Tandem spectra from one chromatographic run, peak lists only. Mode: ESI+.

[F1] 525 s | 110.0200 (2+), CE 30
52.6201, 78%
53.3672, 69%
56.2559, 79%
64.9192, 85%
66.0577, 81%
67.5773, 77%
70.5165, 85%
71.1368, 78%
92.5978, 83%
95.4694, 81%
96.0705, 100%
181.8446, 86%
184.0341, 82%

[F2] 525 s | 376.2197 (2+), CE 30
58.0419, 7%
59.0497, 48%
67.9249, 12%
73.0289, 23%
80.0546, 16%
87.0440, 15%
89.0597, 79%
97.4215, 8%
102.0675, 11%
103.0754, 5%
117.0545, 100%
124.0802, 6%
133.0857, 48%
155.0990, 9%
164.1042, 5%
177.1120, 26%
199.1245, 10%
221.1384, 6%
283.1747, 5%

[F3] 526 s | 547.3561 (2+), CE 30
87.0441, 25%
89.0597, 100%
103.0389, 4%
131.0701, 4%
133.0858, 61%
177.1120, 24%
199.1253, 4%
221.1382, 9%
538.8433, 10%
539.3465, 6%
547.3572, 10%
1031.6135, 7%
1048.6478, 18%
1049.6487, 8%

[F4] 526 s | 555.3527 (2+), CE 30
80.0547, 10%
87.0442, 18%
89.0597, 100%
102.0676, 9%
124.0810, 5%
133.0858, 68%
177.1120, 24%
199.1252, 7%
207.6380, 4%
221.1388, 12%
229.6516, 8%
243.1515, 8%
251.6649, 6%
516.3127, 8%
516.8178, 5%
524.8279, 14%
525.3307, 7%
546.8389, 8%

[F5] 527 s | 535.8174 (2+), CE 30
87.0441, 16%
89.0597, 100%
90.0628, 10%
133.0858, 63%
134.0894, 9%
144.0771, 8%
177.1117, 21%
188.1027, 13%
210.1159, 10%
232.1291, 13%
237.0761, 8%
254.1428, 10%
526.8298, 11%
527.3026, 18%
527.8070, 8%
535.8195, 15%
701.3955, 11%
745.4164, 16%
789.4446, 20%
833.4683, 13%
877.5005, 14%
921.5283, 10%

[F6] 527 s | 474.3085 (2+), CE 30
67.9044, 7%
73.0288, 27%
80.0546, 20%
87.0441, 16%
89.0597, 100%
102.0673, 17%
124.0806, 12%
133.0857, 60%
146.0938, 6%
155.0989, 6%
177.1121, 23%
193.0493, 30%
199.1249, 15%
207.6392, 7%
221.1382, 24%
229.6520, 9%
237.0756, 83%
243.1517, 10%
251.6645, 7%
428.2604, 7%
457.2844, 6%
465.7914, 6%

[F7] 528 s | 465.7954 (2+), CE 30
68.4511, 7%
73.0288, 25%
73.0654, 7%
80.0546, 18%
87.0441, 19%
89.0597, 100%
97.4221, 7%
102.0673, 18%
124.0806, 11%
133.0858, 67%
155.0989, 9%
164.1056, 5%
177.1119, 29%
199.1253, 13%
207.6391, 4%
221.1386, 25%
221.6401, 5%
228.1479, 6%
229.6511, 4%
243.1513, 14%
251.6647, 6%

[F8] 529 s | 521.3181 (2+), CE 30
86.0600, 5%
86.0965, 100%
87.0440, 6%
87.0999, 7%
89.0596, 8%
97.4221, 7%
143.1178, 19%
159.1135, 28%
171.1127, 23%
185.1289, 7%
187.1072, 24%
193.0494, 8%
200.1023, 5%
203.1391, 9%
237.0753, 10%
238.0792, 12%
300.1919, 7%
313.1860, 6%
402.7791, 7%
476.2190, 7%
839.4961, 10%
840.4905, 7%

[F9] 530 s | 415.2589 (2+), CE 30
58.0420, 4%
59.0497, 32%
73.0288, 45%
73.0651, 5%
80.0546, 16%
87.0441, 19%
89.0597, 96%
102.0676, 14%
117.0545, 100%
124.0806, 16%
133.0857, 59%
161.0808, 9%
168.1073, 4%
177.1121, 28%
221.1380, 7%
221.6366, 6%
228.1461, 10%
243.1519, 5%
250.1595, 5%
384.2329, 5%
406.7467, 13%
407.2495, 7%

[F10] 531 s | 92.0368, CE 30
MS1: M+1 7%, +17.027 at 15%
52.0187, 28%
54.0852, 13%
67.8631, 100%
87.8468, 12%
89.0022, 23%

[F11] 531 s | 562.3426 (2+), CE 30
80.0546, 7%
87.0441, 48%
89.0597, 100%
97.4218, 7%
102.0674, 8%
103.0388, 58%
109.0569, 6%
131.0702, 10%
133.0858, 70%
147.0651, 11%
155.0987, 6%
175.0960, 7%
177.1122, 23%
199.1255, 6%
221.1375, 8%
229.6517, 9%
251.6644, 10%
273.6775, 6%
544.8253, 14%
545.3241, 6%
553.8309, 8%
562.3469, 14%

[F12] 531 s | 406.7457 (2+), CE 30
59.0497, 35%
67.9168, 14%
73.0288, 17%
80.0546, 8%
87.0440, 15%
89.0597, 71%
97.4260, 8%
102.0675, 9%
117.0545, 100%
118.0572, 6%
124.0806, 6%
133.0858, 43%
161.0808, 8%
177.1124, 17%
199.1249, 4%
221.1379, 13%
221.6373, 5%
243.1516, 5%

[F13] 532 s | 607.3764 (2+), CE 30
87.0441, 100%
89.0597, 68%
97.4216, 6%
102.0673, 6%
113.0595, 5%
131.0701, 9%
133.0859, 44%
175.0960, 4%
177.1117, 17%
228.6438, 4%
229.6508, 6%
250.6568, 6%
251.6639, 6%
272.6699, 5%
358.1527, 4%
359.1592, 15%
580.8528, 6%
581.3522, 6%
589.8535, 7%
607.3852, 7%

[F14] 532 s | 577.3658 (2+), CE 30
80.0545, 8%
87.0441, 26%
89.0597, 100%
102.0676, 8%
117.0911, 5%
124.0807, 7%
133.0858, 71%
177.1120, 24%
199.1249, 5%
221.1386, 13%
229.6513, 7%
243.1505, 7%
251.6648, 8%
273.6787, 6%
538.3271, 6%
538.8257, 4%
546.8385, 16%
547.3409, 6%
568.8526, 14%
784.4843, 5%

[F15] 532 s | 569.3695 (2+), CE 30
87.0441, 25%
89.0598, 100%
103.0390, 4%
131.0699, 5%
133.0859, 60%
177.1121, 24%
199.1248, 5%
221.1388, 10%
243.1514, 4%
560.8563, 14%
561.3588, 4%
569.3694, 13%
1075.6437, 6%
1092.6735, 17%
1093.6729, 6%

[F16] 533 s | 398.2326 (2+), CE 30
58.0419, 10%
59.0497, 47%
73.0289, 24%
73.0651, 4%
80.0547, 18%
87.0442, 14%
89.0597, 78%
102.0674, 16%
117.0546, 100%
124.0806, 7%
133.0859, 48%
146.0937, 5%
155.0990, 7%
161.0807, 5%
177.1121, 33%
199.1250, 9%
221.1382, 8%
283.1745, 4%

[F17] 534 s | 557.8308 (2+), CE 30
86.0602, 9%
87.0443, 17%
89.0598, 100%
90.0631, 9%
97.4203, 7%
133.0858, 58%
134.0893, 9%
177.1122, 21%
188.1035, 8%
210.1156, 12%
232.1292, 17%
254.1428, 11%
548.8432, 9%
549.3173, 17%
549.8199, 7%
557.8329, 14%
701.3931, 8%
745.4168, 10%
789.4471, 12%
833.4665, 14%
877.4967, 15%
921.5197, 9%

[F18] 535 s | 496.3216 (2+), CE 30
73.0288, 24%
73.0654, 6%
80.0547, 19%
87.0442, 20%
89.0598, 100%
102.0675, 17%
104.1070, 13%
124.0809, 10%
131.0703, 6%
133.0859, 62%
155.0993, 6%
177.1121, 25%
184.0734, 37%
199.1252, 10%
207.6389, 7%
221.1388, 23%
229.6522, 10%
243.1515, 12%
251.6652, 12%
265.1647, 7%
273.6780, 6%
487.8077, 11%

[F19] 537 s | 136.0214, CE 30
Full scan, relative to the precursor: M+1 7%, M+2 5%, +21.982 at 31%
53.4794, 32%
60.4473, 30%
70.2225, 33%
75.5059, 33%
98.9820, 32%
102.8214, 28%
136.0215, 100%

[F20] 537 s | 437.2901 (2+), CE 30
73.0288, 60%
73.0653, 7%
80.0546, 22%
87.0441, 24%
89.0597, 100%
102.0675, 32%
117.0545, 69%
124.0807, 16%
133.0857, 62%
146.0934, 17%
168.1071, 6%
177.1124, 22%
199.1249, 7%
206.1324, 12%
221.1387, 14%
228.1461, 12%
229.6523, 8%
243.1514, 8%
250.1591, 16%
406.2492, 6%
420.2641, 7%
428.7624, 10%

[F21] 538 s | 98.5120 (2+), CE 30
55.0549, 9%
57.9352, 12%
67.8955, 27%
67.8993, 11%
69.2318, 6%
70.0654, 8%
72.9375, 9%
79.0545, 26%
81.0700, 100%
85.7889, 6%
87.0039, 25%
88.0042, 8%
90.9476, 6%
113.9637, 14%
126.5459, 6%
131.9740, 11%
193.1255, 5%

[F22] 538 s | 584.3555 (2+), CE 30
87.0441, 46%
89.0597, 100%
97.4217, 5%
102.0676, 5%
103.0388, 54%
109.0573, 5%
117.0909, 6%
131.0701, 12%
133.0858, 64%
147.0651, 12%
177.1120, 22%
191.0914, 8%
221.1380, 11%
229.6521, 6%
236.6413, 6%
251.6641, 5%
273.6776, 6%
558.3254, 7%
566.8364, 23%
567.3364, 8%
575.8447, 9%
584.3591, 16%

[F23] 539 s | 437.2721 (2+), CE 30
73.0288, 33%
73.0653, 5%
80.0547, 12%
87.0441, 14%
89.0597, 90%
102.0672, 10%
103.0752, 4%
117.0545, 100%
118.0578, 6%
124.0804, 6%
133.0857, 53%
146.0939, 5%
161.0807, 8%
177.1121, 18%
199.1249, 8%
221.1390, 11%
221.6369, 5%
228.1462, 5%
243.6492, 4%
251.6646, 5%
406.2487, 7%
428.7593, 12%

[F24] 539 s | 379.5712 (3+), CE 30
80.0547, 23%
87.0441, 14%
89.0598, 100%
90.0632, 4%
102.0674, 19%
124.0806, 13%
133.0859, 74%
146.0940, 7%
155.0990, 15%
164.1048, 6%
177.1120, 34%
181.0497, 6%
199.1253, 14%
221.1382, 13%

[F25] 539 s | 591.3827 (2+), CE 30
87.0441, 27%
89.0598, 100%
102.0676, 5%
117.0911, 4%
131.0701, 6%
133.0859, 69%
177.1122, 24%
199.1255, 5%
221.1385, 12%
582.8702, 14%
591.3907, 13%
1136.7028, 11%
1137.7084, 5%

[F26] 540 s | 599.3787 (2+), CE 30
87.0441, 20%
89.0597, 100%
102.0674, 8%
117.0912, 5%
131.0705, 5%
133.0858, 67%
155.0988, 5%
177.1121, 26%
199.1251, 6%
207.6389, 5%
221.1385, 16%
229.6519, 10%
243.1521, 9%
251.6644, 11%
265.1646, 5%
273.6768, 6%
560.3371, 5%
568.8535, 15%
569.3531, 6%
590.8667, 17%
591.3685, 8%
599.3842, 8%

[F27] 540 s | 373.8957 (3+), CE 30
80.0547, 26%
87.0441, 13%
89.0597, 100%
97.4237, 5%
102.0675, 28%
124.0805, 15%
133.0858, 76%
134.0891, 4%
146.0938, 8%
155.0990, 13%
164.1042, 8%
177.1121, 29%
199.1245, 5%
221.1385, 8%
283.1757, 5%

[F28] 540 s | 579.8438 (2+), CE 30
87.0441, 15%
89.0598, 100%
90.0630, 12%
133.0859, 63%
134.0893, 9%
177.1121, 23%
188.1031, 13%
210.1162, 11%
221.1387, 7%
232.1297, 10%
254.1425, 11%
276.1550, 7%
571.3300, 20%
571.8319, 8%
579.8434, 19%
745.4233, 8%
789.4450, 12%
833.4692, 13%
877.5012, 19%
921.5224, 14%
965.5464, 11%
1009.5777, 8%

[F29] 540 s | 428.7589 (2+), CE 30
73.0287, 15%
80.0546, 9%
87.0441, 20%
89.0597, 91%
102.0673, 8%
117.0544, 100%
118.0580, 4%
124.0803, 4%
133.0858, 41%
146.0934, 5%
161.0804, 7%
177.1120, 18%
199.1250, 6%
221.1387, 12%
221.6366, 6%
229.6518, 4%

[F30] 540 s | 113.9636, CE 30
66.5712, 79%
70.3765, 71%
72.2496, 76%
87.6906, 72%
91.2050, 87%
95.5074, 81%
97.4224, 100%

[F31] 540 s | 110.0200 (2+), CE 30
53.4493, 14%
67.8319, 100%
68.5900, 18%
72.2686, 13%
73.2581, 13%
85.7285, 13%
97.4195, 24%
97.4263, 53%
127.4908, 13%

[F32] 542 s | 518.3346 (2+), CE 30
73.0288, 14%
80.0547, 6%
87.0441, 11%
89.0598, 63%
102.0675, 8%
133.0859, 40%
149.0233, 7%
177.1118, 17%
193.0495, 56%
199.1249, 7%
207.6384, 5%
221.1384, 11%
229.6515, 6%
237.0758, 100%
243.1522, 9%
251.6649, 8%
265.1649, 4%
273.6777, 5%
281.1023, 6%
463.2913, 5%
509.8204, 5%
510.3234, 4%

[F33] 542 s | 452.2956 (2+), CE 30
68.1777, 40%
73.0289, 14%
87.0441, 20%
89.0597, 100%
97.4242, 28%
103.0753, 73%
103.9978, 9%
114.1945, 9%
117.0547, 25%
133.0859, 66%
147.1023, 12%
174.7467, 9%
177.1116, 26%
181.6876, 9%
194.1499, 10%
214.6442, 10%
221.1381, 29%
243.1520, 11%
443.7848, 27%
444.7898, 10%
678.7814, 11%
845.0046, 11%

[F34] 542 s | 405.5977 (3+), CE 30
87.0441, 19%
89.0597, 100%
97.4255, 5%
102.0675, 17%
117.0546, 8%
124.0806, 10%
133.0858, 70%
146.0936, 5%
155.0990, 13%
177.1122, 41%
199.1251, 19%
221.1387, 20%
221.6400, 4%
229.6513, 6%
243.1514, 13%
265.1657, 7%
388.5701, 6%
394.2458, 5%
503.3075, 5%
547.3300, 5%

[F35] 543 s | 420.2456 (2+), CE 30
59.0498, 37%
68.1278, 10%
73.0288, 28%
73.0655, 5%
80.0548, 16%
87.0441, 21%
89.0598, 80%
97.4264, 5%
102.0673, 16%
103.0754, 4%
117.0546, 100%
118.0578, 4%
124.0807, 8%
133.0858, 51%
155.0992, 10%
161.0814, 6%
177.1120, 28%
199.1252, 13%
221.1386, 8%

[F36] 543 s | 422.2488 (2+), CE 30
59.0498, 33%
67.8383, 15%
67.8423, 13%
73.0291, 13%
73.0655, 5%
80.0548, 7%
87.0442, 85%
89.0598, 81%
97.4239, 18%
103.0388, 43%
103.0757, 8%
117.0546, 100%
118.0578, 9%
131.0707, 10%
133.0859, 46%
147.0662, 6%
161.0815, 7%
167.0703, 6%
177.1125, 16%
243.6503, 7%
287.6752, 6%
710.4201, 6%

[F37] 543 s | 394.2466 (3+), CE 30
87.0442, 18%
89.0598, 100%
90.0631, 4%
97.4230, 4%
102.0674, 26%
124.0808, 13%
131.0700, 6%
133.0858, 83%
146.0938, 7%
153.5992, 5%
155.0993, 12%
155.6006, 4%
164.1044, 4%
177.1121, 35%
199.1254, 13%
221.1386, 21%
243.1505, 6%
547.3304, 5%

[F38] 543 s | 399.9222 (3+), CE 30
87.0441, 17%
89.0598, 100%
101.0596, 4%
102.0675, 15%
111.0440, 5%
124.0807, 16%
129.0547, 5%
131.0706, 4%
133.0858, 81%
134.0895, 5%
146.0936, 7%
155.0988, 16%
177.1122, 42%
199.1254, 23%
221.1384, 31%
221.6408, 4%
243.1515, 15%
255.1956, 6%
265.1642, 5%
283.1748, 4%
503.3016, 5%
547.3344, 5%

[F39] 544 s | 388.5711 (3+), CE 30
87.0441, 15%
89.0597, 100%
90.0631, 5%
102.0675, 26%
111.0731, 4%
124.0806, 17%
131.0703, 5%
133.0858, 85%
146.0935, 8%
155.0991, 11%
164.1045, 5%
177.1121, 36%
199.1254, 5%
221.1389, 8%
283.1754, 5%

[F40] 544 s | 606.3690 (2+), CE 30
87.0441, 49%
89.0597, 100%
102.0675, 6%
103.0389, 65%
131.0703, 7%
133.0858, 67%
147.0652, 12%
175.0964, 7%
177.1119, 22%
191.0915, 8%
221.1383, 14%
229.6521, 11%
243.1510, 6%
251.6643, 12%
258.6544, 5%
273.6776, 7%
359.1612, 5%
580.3375, 7%
588.8513, 24%
589.3561, 9%
597.8542, 7%
606.3708, 25%

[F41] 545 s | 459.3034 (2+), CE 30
73.0289, 46%
73.0653, 5%
80.0547, 24%
87.0441, 24%
89.0597, 100%
102.0675, 29%
117.0546, 40%
124.0806, 16%
131.0701, 5%
133.0858, 57%
146.0936, 12%
168.1064, 6%
177.1118, 22%
206.1337, 11%
221.1382, 12%
228.1465, 8%
229.6515, 7%
236.6593, 9%
250.1596, 8%
273.6759, 4%
450.7806, 5%

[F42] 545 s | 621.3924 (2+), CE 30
87.0441, 22%
89.0597, 100%
102.0673, 8%
131.0701, 5%
133.0858, 72%
134.0889, 4%
155.0993, 6%
177.1120, 30%
199.1242, 4%
207.6380, 6%
221.1386, 16%
229.6515, 9%
243.1518, 7%
251.6646, 11%
273.6777, 7%
582.3525, 6%
590.8679, 13%
591.3683, 6%
612.8785, 14%
613.3812, 6%
621.3926, 11%
916.5566, 4%

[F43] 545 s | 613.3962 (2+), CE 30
87.0441, 27%
89.0597, 100%
102.0672, 5%
103.0386, 4%
117.0905, 5%
131.0700, 5%
133.0857, 73%
134.0892, 4%
177.1119, 29%
199.1248, 5%
221.1387, 12%
283.1753, 4%
604.8802, 14%
605.3834, 6%
613.3953, 21%
1180.7274, 14%
1181.7239, 7%

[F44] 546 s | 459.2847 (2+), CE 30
68.1343, 9%
73.0287, 37%
80.0547, 10%
87.0441, 18%
89.0597, 100%
97.4220, 4%
102.0677, 8%
117.0545, 80%
124.0804, 6%
133.0858, 57%
146.0936, 5%
161.0808, 10%
177.1120, 20%
199.1248, 7%
221.1390, 11%
221.6366, 5%
229.6519, 5%
243.1516, 6%
265.6613, 4%
450.7699, 9%
451.2726, 8%
459.2805, 5%

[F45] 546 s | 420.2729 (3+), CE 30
87.0441, 17%
89.0597, 100%
102.0674, 20%
117.0546, 9%
124.0807, 14%
131.0698, 6%
133.0858, 87%
155.0984, 14%
164.1042, 7%
177.1119, 40%
199.1253, 27%
207.6386, 5%
221.1384, 42%
221.6407, 5%
229.6522, 6%
243.1514, 13%
243.6521, 7%
265.1643, 9%
408.9242, 12%
409.2553, 9%
503.3083, 7%
547.3343, 6%

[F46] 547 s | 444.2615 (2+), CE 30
67.8141, 45%
73.0287, 19%
80.0549, 7%
87.0441, 79%
89.0598, 88%
91.0578, 9%
97.4194, 7%
97.4250, 24%
102.0672, 7%
103.0389, 44%
117.0545, 100%
131.0703, 14%
133.0858, 43%
177.1120, 14%
221.1373, 12%
221.6363, 9%
243.6490, 7%
359.0277, 17%
426.7408, 9%
435.7499, 11%
461.5081, 7%
771.6691, 7%

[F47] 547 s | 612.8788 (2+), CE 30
87.0441, 25%
89.0597, 100%
97.4227, 4%
102.0675, 8%
117.0907, 4%
124.0806, 5%
131.0705, 5%
133.0858, 72%
177.1121, 29%
199.1249, 7%
221.1385, 15%
229.6519, 8%
243.1510, 8%
251.6650, 6%

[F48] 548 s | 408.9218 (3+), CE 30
87.0440, 17%
89.0597, 100%
102.0674, 22%
124.0804, 13%
133.0858, 77%
155.0987, 13%
164.1055, 5%
177.1120, 43%
199.1249, 17%
221.1385, 17%
249.1592, 4%
283.1747, 6%
334.2119, 5%
352.2229, 11%
353.2225, 4%

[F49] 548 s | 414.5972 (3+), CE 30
87.0441, 21%
89.0597, 100%
97.4203, 4%
97.4271, 4%
102.0674, 16%
124.0808, 9%
131.0701, 5%
133.0858, 90%
134.0893, 4%
146.0934, 7%
155.0988, 15%
164.1042, 4%
177.1119, 49%
199.1251, 19%
221.1382, 24%
221.6398, 6%
243.1515, 10%
265.1633, 5%
283.1747, 6%
459.2803, 4%
503.3078, 4%
547.3303, 5%

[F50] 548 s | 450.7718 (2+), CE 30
73.0288, 16%
73.0652, 4%
80.0548, 11%
87.0441, 20%
89.0597, 86%
102.0676, 9%
103.0752, 5%
117.0545, 100%
124.0806, 6%
133.0857, 55%
161.0809, 12%
177.1122, 18%
221.1383, 13%

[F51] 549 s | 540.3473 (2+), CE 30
80.0547, 16%
87.0441, 23%
89.0597, 100%
97.4222, 5%
102.0675, 15%
124.0805, 11%
133.0858, 63%
146.0936, 4%
155.0992, 7%
177.1122, 28%
199.1247, 8%
207.6388, 7%
221.1385, 19%
229.6517, 12%
243.1514, 11%
251.6631, 9%
265.1647, 5%
283.1750, 5%
502.8155, 5%
531.8380, 9%
532.3387, 4%
540.3451, 6%

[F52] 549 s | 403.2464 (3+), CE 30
87.0441, 16%
89.0597, 100%
90.0629, 5%
97.4227, 7%
102.0674, 24%
124.0805, 16%
133.0857, 77%
146.0937, 10%
155.0986, 12%
164.1039, 5%
177.1121, 34%
199.1252, 8%
221.1391, 8%
283.1750, 6%

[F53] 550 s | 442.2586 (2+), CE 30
68.6825, 6%
73.0288, 29%
73.0651, 5%
80.0547, 15%
87.0440, 23%
89.0597, 84%
102.0673, 10%
117.0545, 100%
118.0577, 5%
124.0806, 5%
131.0699, 4%
133.0858, 55%
155.0989, 10%
161.0806, 6%
177.1122, 27%
199.1246, 14%
221.1382, 8%

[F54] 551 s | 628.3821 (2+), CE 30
87.0441, 54%
89.0598, 100%
102.0675, 10%
103.0389, 66%
109.0574, 6%
117.0910, 7%
124.0800, 7%
129.0545, 7%
131.0701, 13%
133.0858, 79%
147.0654, 18%
177.1122, 31%
191.0913, 9%
207.6386, 7%
221.1389, 16%
229.6523, 8%
243.1525, 7%
251.6657, 9%
610.8635, 26%
611.3663, 13%
619.8701, 14%
628.3842, 30%

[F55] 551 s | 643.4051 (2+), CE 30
89.0598, 100%
102.0676, 10%
117.0908, 6%
124.0806, 6%
131.0704, 6%
133.0859, 81%
177.1124, 32%
199.1254, 8%
207.6384, 5%
221.1385, 14%
229.6518, 13%
243.1518, 7%
251.6650, 10%
265.1658, 6%
273.6774, 5%
283.1747, 5%
612.8808, 17%
613.3799, 7%
634.8941, 14%
635.3912, 6%
643.4059, 11%
916.5594, 5%

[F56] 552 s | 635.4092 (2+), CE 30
89.0597, 100%
102.0676, 4%
117.0909, 5%
131.0701, 9%
133.0859, 79%
177.1121, 28%
199.1263, 5%
221.1391, 11%
243.1518, 6%
626.8953, 14%
627.3962, 5%
635.4078, 28%
1224.7483, 10%

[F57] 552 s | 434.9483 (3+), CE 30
97.4241, 5%
102.0675, 24%
117.0544, 11%
124.0807, 14%
131.0704, 8%
133.0859, 100%
155.0989, 13%
164.1044, 6%
177.1122, 48%
199.1252, 20%
199.6273, 5%
207.6384, 6%
221.1385, 28%
221.6394, 6%
229.6520, 9%
243.1514, 15%
251.6648, 6%
265.1637, 6%
283.1750, 6%
423.5988, 8%
547.3352, 6%
591.3615, 5%

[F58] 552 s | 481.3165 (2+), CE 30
67.8646, 18%
73.0288, 53%
73.0652, 10%
80.0547, 34%
87.0441, 30%
89.0597, 100%
97.4214, 9%
102.0674, 31%
117.0545, 43%
124.0805, 25%
133.0858, 55%
146.0934, 16%
168.1070, 10%
177.1120, 29%
206.1330, 11%
221.1381, 15%
221.6391, 7%
228.1458, 17%
229.6514, 12%
243.1525, 8%
250.1597, 10%
472.7939, 8%

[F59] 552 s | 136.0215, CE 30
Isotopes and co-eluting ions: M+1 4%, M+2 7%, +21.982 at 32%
51.0427, 28%
51.6814, 37%
51.8372, 32%
68.6140, 73%
86.8253, 33%
93.1100, 29%
97.4216, 66%
122.3503, 29%
136.0219, 100%

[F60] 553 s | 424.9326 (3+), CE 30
89.0597, 100%
90.0629, 7%
102.0673, 13%
103.0388, 42%
109.0572, 8%
124.0803, 6%
129.0544, 8%
131.0700, 11%
133.0858, 68%
134.0892, 12%
147.0649, 8%
153.0833, 4%
155.0981, 5%
175.0965, 6%
177.1118, 29%
191.0902, 5%
199.1254, 8%
221.1377, 14%
243.1526, 5%
265.1643, 4%
407.5806, 8%
407.9122, 6%

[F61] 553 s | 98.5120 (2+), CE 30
51.5457, 5%
52.8988, 5%
53.0392, 8%
53.4637, 5%
55.0548, 12%
57.0340, 9%
57.7205, 6%
57.9353, 10%
69.6509, 8%
70.0655, 11%
71.0497, 8%
72.9376, 10%
79.0544, 22%
81.0700, 100%
87.0043, 13%
89.7455, 6%
94.2592, 5%
113.0435, 5%
113.9638, 10%
131.9746, 9%
168.4435, 5%

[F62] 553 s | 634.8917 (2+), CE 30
89.0597, 100%
102.0675, 9%
103.0389, 4%
117.0909, 6%
131.0702, 7%
133.0858, 79%
155.0991, 4%
177.1121, 30%
199.1251, 9%
221.1385, 19%
229.6523, 7%
243.1520, 9%
251.6653, 5%

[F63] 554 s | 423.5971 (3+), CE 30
89.0597, 100%
102.0674, 17%
124.0808, 15%
131.0699, 4%
133.0858, 87%
134.0889, 6%
146.0938, 7%
155.0988, 12%
164.1041, 4%
177.1120, 45%
199.1253, 18%
199.6266, 5%
221.1382, 20%
243.1517, 5%
283.1752, 6%

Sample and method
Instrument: Thermo Scientific Q Exactive Plus
Repository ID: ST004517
